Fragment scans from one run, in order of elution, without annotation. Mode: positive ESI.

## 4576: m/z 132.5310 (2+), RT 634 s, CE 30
69.070:3 86.097:100 87.100:7 88.005:9 88.022:4 89.002:7 97.010:14 98.008:12 99.512:9 100.510:7 106.015:2 108.518:4 109.515:3

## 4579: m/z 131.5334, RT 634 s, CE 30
69.070:3 84.045:3 85.048:7 86.060:2 86.097:100 87.004:23 88.005:16 89.002:4 90.055:2 96.010:6 97.010:26 98.007:5 106.015:3 111.020:3 113.964:3 115.964:3

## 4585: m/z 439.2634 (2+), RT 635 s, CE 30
67.564:1 72.081:2 90.092:5 92.674:5 98.212:1 135.080:7 140.599:1 151.319:1 187.061:1 266.284:17 267.287:5 284.294:5 285.298:1 319.687:3 420.289:2 439.263:100 472.027:1 504.296:2 545.556:1 788.431:3

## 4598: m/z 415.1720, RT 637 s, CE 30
52.066:1 83.086:1 119.085:2 140.067:1 209.046:1 241.972:1 345.651:1 396.323:3 415.172:100

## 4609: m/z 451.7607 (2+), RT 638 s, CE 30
71.588:1 72.081:1 72.142:1 74.334:1 80.750:1 80.948:1 90.092:5 92.674:1 125.302:1 173.096:1 191.106:1 212.814:1 265.148:5 265.651:1 358.969:1 415.206:3 430.244:1 451.761:100 476.483:1 581.158:1 813.426:1

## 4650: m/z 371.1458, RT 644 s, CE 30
296.101:2 371.146:100

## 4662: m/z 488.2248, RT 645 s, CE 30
74.097:3 140.068:100

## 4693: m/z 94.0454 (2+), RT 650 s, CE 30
53.039:16 53.998:4 54.035:8 59.522:8 67.055:7 68.527:7 71.030:100 71.530:13 72.028:6 78.037:7 80.035:59 80.536:5 81.034:6 82.537:30 83.039:4 91.055:29 91.543:9 92.058:4 96.053:2 100.025:5 105.045:8 118.035:5

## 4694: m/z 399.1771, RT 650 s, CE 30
399.177:100

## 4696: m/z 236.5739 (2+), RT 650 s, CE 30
104.071:3 107.049:3 107.086:7 131.086:100 133.064:10 135.080:73 136.084:9 146.974:7 155.032:6 164.984:7 170.037:2 172.977:12 177.054:11 179.043:6 190.988:3 191.106:3 195.114:3 196.095:2 209.117:82 210.121:11 219.139:5 222.140:6 223.004:11 239.000:3 239.022:2 241.016:64 242.019:3 264.031:6 281.045:2

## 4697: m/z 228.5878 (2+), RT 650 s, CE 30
92.673:3 128.951:6 135.080:16 146.961:6 149.012:4 163.941:9 163.965:5 171.056:18 171.558:4 174.062:4 180.062:66 180.564:13 181.951:15 182.564:4 183.113:4 184.065:5 186.956:5 189.067:35 189.569:7 190.064:5 191.570:8 193.070:19 199.070:34 199.572:9 200.575:9 202.075:6 208.075:100 208.576:27 209.078:5 209.117:6 210.577:4 217.080:28 217.581:7 219.582:4 225.043:7 228.588:27

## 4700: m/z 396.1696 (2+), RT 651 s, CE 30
135.080:21 136.084:13 171.056:3 180.062:5 189.067:4 199.070:4 208.075:67 208.576:12 209.117:84 210.120:100 211.123:19 217.080:19 217.581:4 228.588:17 229.089:3 396.168:2 415.142:5

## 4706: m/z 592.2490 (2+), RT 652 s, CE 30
135.080:34 136.084:3 209.117:100 210.120:9 357.078:9 361.164:4 413.103:2 429.116:3 430.120:4 431.115:65 432.117:14 433.119:3 434.122:3

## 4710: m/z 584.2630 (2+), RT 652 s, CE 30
92.676:2 95.086:4 98.985:7 135.080:4 155.010:43 180.062:5 208.075:100 208.577:20 209.117:18 217.080:29 217.581:6 228.588:27 229.089:5 341.305:17 342.307:7 396.169:45 396.671:15 397.172:4 415.142:17

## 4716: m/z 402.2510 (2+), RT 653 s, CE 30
69.071:27 81.070:28 83.086:59 86.280:12 86.915:13 89.060:30 92.673:33 95.086:71 97.101:54 101.496:13 104.370:12 105.070:17 107.086:16 109.101:92 111.117:63 119.086:22 121.101:18 123.117:48 125.133:17 126.022:16 133.101:14 135.117:28 137.132:16 149.132:52 161.133:23 165.020:28 172.954:12 175.148:31 231.211:100 269.248:30 313.183:27 331.193:50 338.348:14 349.205:22 613.330:15 622.387:13

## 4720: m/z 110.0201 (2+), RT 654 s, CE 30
66.491:2 68.050:2 69.070:5 72.938:2 77.999:4 82.066:2 86.007:3 86.506:3 87.004:100 87.506:5 88.004:3 94.012:3 96.010:34 97.010:5 98.512:18 113.964:24 131.974:22

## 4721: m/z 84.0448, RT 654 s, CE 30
55.055:1 56.050:17 57.034:1 84.045:100

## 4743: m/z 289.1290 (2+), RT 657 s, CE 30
50.012:5 55.674:4 56.326:4 57.071:23 59.074:5 69.071:5 71.086:12 74.007:9 74.024:6 81.703:5 85.080:5 88.040:37 88.275:5 89.047:11 92.671:12 92.677:7 104.756:6 106.087:7 106.986:10 152.992:40 173.096:6 321.404:6 380.269:100 381.273:27 459.553:6 466.842:7 572.330:6

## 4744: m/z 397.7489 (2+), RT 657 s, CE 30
73.029:31 74.819:18 79.048:23 80.055:24 80.536:20 89.060:100 102.068:48 118.087:27 126.074:21 133.086:94 166.326:20 177.111:27 237.450:20 480.262:23 488.422:25 613.221:24 619.147:29 683.100:25 757.681:22 779.554:33

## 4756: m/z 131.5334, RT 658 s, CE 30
69.070:3 84.045:3 85.048:7 86.097:100 87.004:27 88.005:21 89.002:5 90.055:2 96.010:5 97.010:32 98.007:8 106.015:4 111.020:5 113.964:4 115.964:3

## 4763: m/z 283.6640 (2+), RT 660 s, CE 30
56.050:30 70.065:2 74.060:13 86.097:4 90.092:3 92.675:3 97.102:4 121.101:3 131.086:3 132.102:3 133.064:6 140.599:92 141.100:11 193.097:4 193.619:6 206.627:39 207.129:4 215.141:4 224.146:100 224.648:21 225.150:3 249.042:3 280.189:4 374.232:55 375.237:18 400.248:57 401.250:14 430.264:3

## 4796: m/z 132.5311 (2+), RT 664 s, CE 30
69.070:3 86.097:100 87.100:6 88.005:13 88.022:3 89.002:10 97.010:20 98.007:16 99.512:12 100.510:11 106.015:3 107.013:2 108.518:5 109.515:4 111.020:2 112.018:2 115.964:2

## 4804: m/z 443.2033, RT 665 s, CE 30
92.674:1 151.042:1 443.204:100

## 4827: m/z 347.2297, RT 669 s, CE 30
136.062:2 347.230:100

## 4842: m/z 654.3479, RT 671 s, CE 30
118.086:100 119.090:3

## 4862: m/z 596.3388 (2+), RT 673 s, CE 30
135.080:6 173.096:1 191.106:1 209.117:3 210.121:1 396.101:1 404.243:1 417.251:4 417.751:1 596.339:100 738.667:1 753.613:1 788.434:1 833.493:4 834.492:3 1105.948:1 1163.461:1

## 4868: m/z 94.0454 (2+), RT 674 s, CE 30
50.516:3 53.039:10 53.998:3 54.035:6 59.522:11 62.024:2 67.055:5 68.527:11 71.030:100 71.530:13 72.028:5 78.037:5 80.035:65 80.536:11 81.034:5 82.538:27 83.038:5 87.043:4 89.040:4 91.055:19 91.543:11 92.058:3 100.025:5 105.045:6 118.035:5

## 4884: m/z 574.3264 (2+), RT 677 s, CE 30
81.070:1 96.072:1 102.092:1 106.397:1 111.623:1 130.029:1 135.080:11 165.385:1 184.074:1 191.106:1 209.117:10 314.276:1 395.238:9 395.740:4 404.246:1 485.240:1 574.326:100 789.469:12 790.472:5 943.899:1 1116.319:1 1142.001:1

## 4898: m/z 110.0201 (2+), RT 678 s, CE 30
68.050:2 69.071:5 77.999:3 82.066:2 86.007:4 86.506:3 87.004:100 87.506:6 88.005:3 94.012:3 96.010:36 96.511:2 97.010:8 98.512:15 113.964:24 131.974:19

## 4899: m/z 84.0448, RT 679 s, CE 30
56.050:18 57.034:1 84.045:100

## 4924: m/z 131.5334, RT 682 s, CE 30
69.070:3 84.045:3 85.048:9 86.097:100 87.004:30 88.005:33 89.002:8 90.055:2 96.010:7 97.010:47 98.007:12 106.015:6 111.020:7 113.964:5 115.964:6 116.972:2

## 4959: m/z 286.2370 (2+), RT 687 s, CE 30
57.071:5 62.061:25 71.086:4 81.070:13 88.076:7 92.674:4 102.092:100 103.095:6 123.117:36 124.120:4 128.107:5 145.049:15 183.029:20 206.103:3 244.263:3 270.279:32 271.282:4 286.237:13 388.305:79 389.308:17 510.415:10 511.420:6

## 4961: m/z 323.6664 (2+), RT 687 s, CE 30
57.071:27 71.086:23 76.040:22 84.045:100 92.674:5 102.055:4 130.050:54 131.053:2 136.039:3 142.051:3 149.024:4 159.064:2 188.056:3 199.072:10 211.072:3 228.125:37 229.129:3 240.127:3 241.133:26 242.136:4 257.077:17 258.082:5 259.091:4 260.097:9 261.105:4 271.090:3 273.106:3 285.106:3 309.233:4 328.196:4 340.250:32 341.254:9 371.214:14 373.230:11 397.229:8 404.150:5

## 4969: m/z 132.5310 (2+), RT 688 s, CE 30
69.071:3 86.097:100 87.100:7 88.005:21 88.022:3 89.002:16 97.010:32 98.008:26 99.006:3 99.512:19 100.510:16 106.015:4 107.013:4 108.518:8 109.515:7 111.020:4 112.018:3 115.964:4 117.960:3 135.970:3 138.980:2

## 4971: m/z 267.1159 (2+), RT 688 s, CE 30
57.071:4 63.249:2 65.831:2 69.070:2 71.086:3 74.007:2 88.040:19 89.048:10 92.673:15 94.210:2 95.086:3 106.986:16 114.539:2 120.012:2 121.052:2 122.072:2 136.062:70 152.991:26 166.065:4 172.978:3 180.685:2 183.092:28 203.144:2 211.123:4 220.177:30 221.181:100 222.184:16 226.158:2 226.480:2 241.647:2 336.243:66 337.246:14 423.079:3 426.944:2 461.401:2 462.780:2

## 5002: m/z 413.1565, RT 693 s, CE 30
92.674:18 126.021:5 149.368:3 179.271:3 186.410:3 190.390:3 413.157:100

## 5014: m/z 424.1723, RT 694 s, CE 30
239.971:1 424.173:100

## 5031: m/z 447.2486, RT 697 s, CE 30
57.318:51 64.334:61 73.231:53 74.922:53 100.415:55 149.023:100 180.536:59 243.189:61 264.660:58

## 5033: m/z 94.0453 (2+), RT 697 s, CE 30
53.039:9 53.998:4 54.035:7 59.522:8 62.024:4 67.055:5 68.527:8 71.030:100 71.530:11 72.028:7 78.037:4 80.035:65 80.535:11 81.034:4 82.538:31 83.038:5 87.043:3 89.040:6 91.055:20 91.543:12 92.058:3 100.025:5 105.045:7 118.035:4

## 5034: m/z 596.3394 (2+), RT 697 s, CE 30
84.081:1 86.097:1 90.092:1 92.672:2 92.677:1 106.634:1 119.804:1 128.813:1 135.081:7 135.526:1 149.039:1 159.488:1 173.095:1 184.073:4 191.106:1 209.117:2 283.019:1 337.273:1 379.918:1 417.250:2 472.471:1 475.316:3 494.225:1 596.339:100 833.488:1 834.486:1 1165.634:1

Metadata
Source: Mus musculus
Acquired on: Thermo Q Exactive Orbitrap
Time: day 21 after surgery
Strain: C57BL/6
Method: positive mode
Treatment: unilateral ischemia-reperfusion (UIR)
Material: kidney
Project: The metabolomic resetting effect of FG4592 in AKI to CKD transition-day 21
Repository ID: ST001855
